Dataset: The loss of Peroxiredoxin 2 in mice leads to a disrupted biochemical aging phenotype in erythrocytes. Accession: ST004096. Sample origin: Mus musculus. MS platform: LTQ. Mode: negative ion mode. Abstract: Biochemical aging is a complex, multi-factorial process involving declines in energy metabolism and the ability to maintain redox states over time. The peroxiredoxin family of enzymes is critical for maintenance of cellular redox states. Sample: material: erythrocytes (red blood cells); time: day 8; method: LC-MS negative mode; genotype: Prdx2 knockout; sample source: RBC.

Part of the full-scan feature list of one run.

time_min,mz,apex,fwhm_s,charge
0.72,771.9,1.3e4,5,-
0.72,744.7,1.2e4,2,-
0.72,604.8,1.2e4,3,-
0.72,773.2,1.2e4,5,-
0.72,528.9,1.1e4,5,-
0.72,837.0,1.0e4,4,-
0.72,775.9,1.0e4,5,-
0.72,812.2,9.6e3,2,-
0.72,440.2,9.1e3,3,-
0.72,646.9,9.1e3,2,-
0.72,901.2,7.5e3,3,-
0.73,707.1,1.3e4,4,-
0.73,568.7,1.2e4,5,-
0.73,696.9,1.2e4,2,-
0.73,162.1,1.2e4,6,-
0.73,746.9,1.0e4,2,-
0.73,563.9,7.8e3,2,-
0.73,485.7,1.5e4,5,-
0.73,108.1,9.6e3,72,-
0.73,452.2,9.2e3,2,-
0.73,612.6,8.3e3,2,-
0.74,365.8,9.6e3,6,-
0.75,427.6,8.2e3,2,-
0.75,220.1,5.3e3,3,-
0.75,357.0,4.8e3,3,-
0.75,214.1,4.5e3,3,-
0.75,379.8,3.4e3,2,-
0.75,126.2,2.9e3,2,-
0.75,191.1,2.5e3,7,-
0.76,154.1,1.2e4,3,-
0.76,341.9,7.9e3,2,-
0.76,249.1,6.6e3,2,-
0.76,250.2,3.4e3,1,-
0.76,400.0,2.8e3,3,-
0.76,156.2,2.6e3,2,-
0.76,192.1,2.2e3,6,-
0.76,426.1,1.9e3,3,-
0.76,295.2,1.6e3,2,-
0.77,134.3,1.1e4,4,-
0.77,401.0,9.3e3,3,-
